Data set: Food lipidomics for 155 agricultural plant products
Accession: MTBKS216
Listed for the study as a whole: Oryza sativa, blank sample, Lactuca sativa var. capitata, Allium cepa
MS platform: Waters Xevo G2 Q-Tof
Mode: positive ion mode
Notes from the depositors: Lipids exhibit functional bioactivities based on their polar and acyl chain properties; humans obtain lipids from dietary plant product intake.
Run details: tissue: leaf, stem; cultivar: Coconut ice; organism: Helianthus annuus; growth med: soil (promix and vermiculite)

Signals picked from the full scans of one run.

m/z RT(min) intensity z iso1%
407.318 1.83 3.3e2 - -
1000.054 1.84 4.2e2 - -
199.176 1.84 3.6e2 - -
1326.746 1.84 9.2e2 3 197
425.332 1.84 7.4e2 - -
745.387 1.84 5.7e2 - -
999.056 1.85 1.3e3 2 86
1328.409 1.85 6.9e2 - -
998.811 1.85 4.2e2 - -
227.200 1.85 4.0e2 - -
1327.714 1.85 1.1e3 - -
999.306 1.85 1.1e3 2 70
742.477 1.85 1.1e3 1 36
190.960 1.85 6.5e2 - -
149.934 1.85 6.1e2 - -
747.426 1.85 5.7e2 - -
758.463 1.86 5.8e2 - -
1332.425 1.86 3.7e2 - -
355.283 1.86 4.1e2 - -
616.419 1.87 4.3e2 - -
534.363 1.87 5.0e2 - -
118.088 1.87 4.1e2 - -
362.232 1.88 6.6e2 - -
619.441 1.88 4.6e2 - -
118.090 1.88 4.6e2 - -
600.412 1.88 3.6e2 - -
497.318 1.88 5.3e2 - -
614.222 1.88 3.9e2 - -
617.417 1.88 3.5e2 - -
745.413 1.89 1.4e3 - -
181.121 1.89 3.4e2 - -
759.496 1.89 3.1e2 - -
616.239 1.89 3.1e2 - -
344.323 1.89 9.3e2 - -
615.396 1.89 7.1e2 1 40
454.296 1.89 6.9e2 - -
619.414 1.89 4.2e2 - -
539.315 1.89 4.2e2 - -
355.285 1.90 4.9e2 - -
615.410 1.90 4.2e2 - -
774.501 1.90 4.1e2 - -
355.275 1.90 5.4e2 - -
362.239 1.91 5.6e2 - -
758.459 1.91 4.4e2 - -
344.316 1.91 9.8e2 - -
147.930 1.91 7.3e2 - -
375.258 1.91 6.8e2 - -
746.409 1.91 5.2e2 - -
498.340 1.91 4.3e2 - -
335.252 1.92 5.6e2 - -
261.221 1.92 1.1e3 - -
522.354 1.92 7.7e2 - -
602.431 1.92 6.6e2 - -
455.302 1.93 5.8e2 - -
774.487 1.93 4.7e2 - -
741.453 1.94 7.5e2 - -
188.959 1.95 7.2e2 - -
370.294 1.95 3.6e2 - -
289.278 1.95 3.4e2 - -
1133.288 1.95 3.2e2 - -
1323.416 1.96 8.8e2 - -
171.150 1.96 4.7e2 - -
619.425 1.96 3.8e2 - -
394.282 1.96 6.3e2 - -
170.129 1.96 5.8e2 - -
565.412 1.96 5.0e2 - -
686.453 1.96 3.3e2 - -
285.223 1.97 5.2e2 - -
274.164 1.97 1.0e3 - -
392.267 1.97 4.6e2 - -
1327.085 1.97 3.3e2 - -
746.426 1.97 3.2e2 - -
995.561 1.98 1.2e3 2 74
274.160 1.98 1.2e3 - -
170.132 1.98 5.7e2 - -
497.360 1.98 3.5e2 - -
600.414 1.99 4.6e2 - -
300.290 1.99 4.1e2 - -
207.160 1.99 3.2e2 - -
149.027 2.00 5.1e2 - -
742.462 2.00 3.4e2 - -
702.468 2.00 1.3e3 1 58
385.321 2.00 3.5e2 - -
995.046 2.00 5.8e2 - -
242.248 2.01 3.6e2 - -
522.360 2.01 8.3e2 - -
583.418 2.01 5.1e2 - -
199.170 2.01 3.7e2 - -
520.331 2.01 3.5e2 - -
602.410 2.02 6.8e2 - -
692.411 2.02 3.6e2 - -
702.476 2.03 1.3e3 - -
690.501 2.03 5.3e2 - -
992.318 2.03 7.3e2 - -
991.280 2.03 4.0e2 - -
583.403 2.03 3.6e2 - -
691.406 2.04 7.4e2 - -
660.421 2.04 6.5e2 - -
279.162 2.04 4.6e2 - -
754.458 2.04 4.9e2 - -
991.566 2.04 3.5e2 - -
620.436 2.04 1.3e3 - -
188.958 2.04 8.9e2 - -
190.962 2.04 5.8e2 - -
688.487 2.05 3.4e2 - -
601.419 2.05 1.1e3 - -
812.504 2.05 8.1e2 1 42
461.328 2.06 6.1e2 - -
144.985 2.06 3.4e2 - -
421.328 2.07 1.3e3 - -
147.936 2.07 6.4e2 - -
118.088 2.07 5.2e2 - -
718.464 2.07 3.5e2 - -
814.502 2.07 3.1e2 - -
1127.621 2.07 5.0e2 - -
714.503 2.07 4.5e2 - -
207.162 2.07 3.4e2 - -
754.479 2.07 4.7e2 1 34
691.372 2.07 4.3e2 - -
742.462 2.07 3.4e2 - -
529.402 2.07 3.1e2 - -
700.475 2.08 3.5e2 - -
259.207 2.08 1.0e3 - -
149.932 2.08 9.2e2 - -
584.416 2.08 3.3e2 - -
701.440 2.08 3.2e2 - -
285.222 2.09 1.4e3 - -
841.535 2.09 8.2e2 - -
354.329 2.09 3.3e2 - -
147.933 2.09 8.9e2 - -
496.340 2.09 4.8e2 - -
515.323 2.09 4.1e2 - -
242.246 2.09 3.3e2 - -
439.346 2.10 1.2e3 - -
241.205 2.10 4.3e2 - -
497.350 2.10 4.7e2 1 44
856.524 2.10 4.1e2 - -
353.321 2.10 4.1e2 - -
687.441 2.10 3.3e2 - -
170.125 2.11 6.0e2 - -
228.196 2.11 7.2e2 - -
793.468 2.11 4.6e2 - -
479.331 2.11 4.2e2 - -
620.418 2.11 3.9e2 - -
701.448 2.11 3.3e2 - -
812.500 2.11 9.4e2 1 58
770.458 2.11 6.8e2 - -
239.242 2.11 4.5e2 - -
190.955 2.12 5.0e2 - -
846.505 2.12 4.0e2 - -
690.505 2.12 3.7e2 - -
199.173 2.12 3.1e2 - -
619.431 2.13 1.4e3 - -
700.450 2.13 1.1e3 - -
179.070 2.13 9.1e2 - -
149.929 2.13 7.9e2 - -
170.130 2.13 7.0e2 - -
771.491 2.13 5.7e2 - -
845.475 2.13 5.0e2 - -
713.442 2.13 4.7e2 - -
633.405 2.13 3.5e2 - -
788.501 2.14 1.1e3 1 38
281.246 2.14 6.4e2 - -
857.535 2.14 5.7e2 - -
822.536 2.14 5.5e2 1 71
625.446 2.14 5.1e2 - -
609.445 2.14 5.1e2 - -
787.507 2.14 3.8e2 - -
311.163 2.14 3.3e2 - -
840.528 2.15 1.4e3 - -
512.336 2.15 9.9e2 - -
740.457 2.15 4.9e2 - -
631.266 2.15 4.7e2 - -
517.289 2.15 4.6e2 - -
829.499 2.15 3.8e2 - -
861.485 2.15 3.8e2 - -
838.532 2.16 9.6e2 1 39
714.498 2.16 4.8e2 - -
589.378 2.17 4.7e2 - -
628.254 2.18 1.2e3 - -
184.075 2.18 8.1e2 - -
713.475 2.18 5.4e2 - -
512.354 2.18 4.2e2 - -
588.362 2.19 1.3e3 - -
843.495 2.19 4.2e2 - -
688.490 2.19 3.2e2 - -
545.389 2.20 4.3e2 - -
724.456 2.20 3.5e2 - -
712.498 2.21 5.7e2 - -
144.982 2.21 3.9e2 - -
179.073 2.22 6.3e2 - -
245.224 2.22 6.3e2 - -
708.431 2.22 4.2e2 - -
199.169 2.22 3.9e2 - -
704.478 2.23 1.4e3 - -
729.416 2.23 3.8e2 1 75
856.525 2.23 3.5e2 - -
758.501 2.25 7.3e2 1 76
619.416 2.26 5.8e2 - -
372.310 2.26 3.3e2 - -
662.440 2.27 5.6e2 - -
185.120 2.29 7.8e2 - -
714.511 2.29 5.7e2 - -
820.519 2.29 4.2e2 - -
377.303 2.30 1.1e3 - -
300.288 2.30 4.5e2 - -
747.401 2.31 1.1e3 - -
650.436 2.31 4.4e2 - -
777.480 2.31 4.0e2 - -
692.425 2.31 3.6e2 - -
171.145 2.31 3.4e2 - -
691.441 2.32 1.4e3 - -
768.516 2.32 1.3e3 - -
190.958 2.32 7.0e2 - -
741.496 2.32 5.3e2 - -
815.533 2.32 4.4e2 - -
616.403 2.32 3.8e2 - -
646.454 2.34 8.3e2 - -
715.476 2.34 4.6e2 - -
549.403 2.34 3.8e2 - -
619.438 2.35 6.6e2 - -
118.084 2.35 5.6e2 - -
716.464 2.35 3.8e2 - -
618.421 2.36 1.2e3 - -
740.481 2.36 5.6e2 - -
721.456 2.37 1.2e3 - -
986.608 2.37 6.1e2 - -
739.464 2.37 5.1e2 - -
712.492 2.37 4.5e2 - -
559.398 2.38 1.3e3 - -
987.606 2.38 7.0e2 - -
170.129 2.38 5.2e2 - -
313.269 2.38 5.1e2 - -
1002.601 2.38 4.0e2 - -
743.444 2.39 1.2e3 - -
524.377 2.39 1.0e3 - -
777.473 2.39 7.5e2 - -
391.286 2.39 4.4e2 - -
810.528 2.39 3.3e2 - -
744.432 2.39 3.3e2 - -
581.412 2.39 4.0e2 - -
601.344 2.39 3.1e2 - -
181.116 2.40 4.3e2 - -
660.426 2.40 4.2e2 - -
623.393 2.41 4.8e2 - -
600.310 2.41 4.5e2 - -
567.406 2.42 9.6e2 - -
623.409 2.42 5.3e2 - -
737.480 2.42 5.0e2 - -
190.962 2.42 3.9e2 - -
680.487 2.43 1.3e3 1 54
786.490 2.43 5.8e2 - -
702.465 2.43 4.2e2 1 63
660.469 2.44 4.2e2 - -
354.337 2.45 6.3e2 - -
618.429 2.45 4.9e2 - -
639.437 2.46 6.2e2 - -
149.026 2.47 3.2e2 - -
696.484 2.48 1.0e3 - -
791.525 2.48 4.5e2 - -
617.432 2.48 3.8e2 - -
748.470 2.50 1.4e3 1 51
331.283 2.50 7.5e2 - -
167.108 2.50 7.1e2 - -
586.408 2.50 3.3e2 - -
643.458 2.52 4.4e2 - -
228.197 2.52 4.1e2 - -
169.131 2.52 3.8e2 - -
547.376 2.53 5.8e2 - -
491.360 2.53 5.0e2 - -
391.281 2.53 3.5e2 - -
567.412 2.55 1.4e3 1 29
147.045 2.55 4.5e2 - -
691.516 2.55 3.6e2 - -
679.480 2.55 3.2e2 - -
496.356 2.56 6.2e2 - -
503.338 2.56 4.6e2 - -
757.464 2.56 3.5e2 - -
729.493 2.56 3.2e2 - -
716.525 2.56 3.2e2 - -
636.426 2.58 1.1e3 1 52
617.419 2.58 1.0e3 - -
415.298 2.58 9.5e2 - -
149.023 2.58 4.8e2 - -
170.137 2.58 3.5e2 - -
659.467 2.58 3.1e2 - -
678.478 2.59 1.1e3 - -
609.454 2.59 6.8e2 - -
581.402 2.59 4.6e2 - -
594.413 2.59 3.5e2 - -
1076.892 2.60 1.4e3 3 150
568.420 2.60 9.0e2 - -
645.420 2.60 5.1e2 - -
831.512 2.60 4.8e2 - -
865.577 2.60 4.7e2 1 72
845.504 2.60 4.4e2 - -
271.276 2.61 5.0e2 - -
866.596 2.61 3.5e2 - -
618.431 2.62 1.0e3 - -
830.543 2.62 8.7e2 - -
267.271 2.62 8.2e2 - -
619.429 2.62 6.9e2 - -
823.536 2.62 5.1e2 - -
715.507 2.62 5.0e2 - -
845.483 2.62 4.9e2 - -
789.513 2.62 4.8e2 - -
190.958 2.63 7.0e2 - -
171.148 2.63 4.4e2 - -
149.024 2.63 3.8e2 - -
825.538 2.65 1.4e3 - -
188.961 2.65 6.4e2 - -
1150.676 2.65 5.7e2 - -
181.125 2.68 8.7e2 - -
375.273 2.68 4.8e2 - -
509.359 2.69 1.0e3 1 40
968.592 2.69 9.1e2 1 75
175.151 2.69 7.8e2 - -
773.511 2.69 4.5e2 - -
774.527 2.69 3.5e2 - -
193.160 2.70 9.8e2 - -
211.169 2.70 9.3e2 - -
328.326 2.70 6.8e2 - -
173.133 2.70 6.4e2 - -
971.612 2.70 6.0e2 - -
991.551 2.70 5.1e2 - -
733.458 2.70 5.0e2 - -
975.563 2.70 4.7e2 - -
445.313 2.70 4.0e2 - -
645.412 2.70 3.8e2 - -
503.330 2.72 1.3e3 1 18
540.411 2.72 7.0e2 - -
118.090 2.72 4.0e2 - -
618.423 2.72 3.9e2 - -
139.126 2.72 3.4e2 - -
600.336 2.75 6.5e2 - -
170.129 2.75 5.7e2 - -
842.549 2.75 5.1e2 - -
1077.210 2.75 3.7e2 - -
712.481 2.75 3.2e2 - -
170.134 2.76 9.2e2 - -
328.320 2.76 7.6e2 - -
147.045 2.76 6.2e2 - -
690.496 2.76 5.2e2 - -
814.558 2.76 3.5e2 - -
764.508 2.77 8.9e2 1 42
586.431 2.77 5.8e2 - -
792.541 2.77 4.8e2 - -
811.510 2.77 3.5e2 - -
788.543 2.81 3.3e2 - -
311.235 2.82 8.3e2 - -
858.502 2.82 7.6e2 - -
691.511 2.82 4.0e2 - -
193.157 2.83 6.5e2 - -
118.085 2.83 3.5e2 - -
244.193 2.85 1.3e3 - -
211.169 2.85 6.9e2 - -
858.749 2.85 5.3e2 - -
688.483 2.85 3.9e2 - -
585.410 2.86 7.5e2 - -
690.513 2.86 5.2e2 - -
601.311 2.86 4.6e2 - -
778.500 2.86 3.2e2 - -
441.794 2.87 1.2e3 2 60
604.429 2.87 6.5e2 - -
491.339 2.88 6.2e2 - -
139.047 2.88 6.0e2 - -
170.128 2.88 5.2e2 - -
221.153 2.88 4.7e2 - -
520.359 2.88 4.6e2 - -
599.404 2.89 1.3e3 - -
432.790 2.89 1.3e3 - -
970.611 2.89 1.1e3 - -
184.073 2.89 9.2e2 - -
188.959 2.89 5.6e2 - -
412.771 2.90 1.2e3 - -
512.387 2.90 1.0e3 - -
566.374 2.90 7.1e2 - -
350.256 2.90 5.8e2 - -
517.329 2.90 3.9e2 - -
477.363 2.91 1.1e3 - -
830.517 2.91 9.7e2 - -
149.928 2.91 6.8e2 - -
818.561 2.91 5.0e2 - -
714.514 2.91 3.8e2 - -
849.498 2.91 3.5e2 - -
335.251 2.92 6.4e2 - -
1599.322 2.92 5.8e2 - -
827.500 2.92 3.3e2 - -
311.310 2.94 7.4e2 - -
149.021 2.94 6.9e2 - -
609.476 2.94 4.8e2 - -
865.574 2.94 4.7e2 1 83
554.434 2.94 4.4e2 - -
569.419 2.94 4.3e2 - -
755.506 2.95 8.1e2 - -
831.496 2.95 4.5e2 - -
778.510 2.95 4.1e2 - -
822.556 2.97 1.0e3 - -
118.089 2.97 7.0e2 - -
379.257 2.97 6.6e2 - -
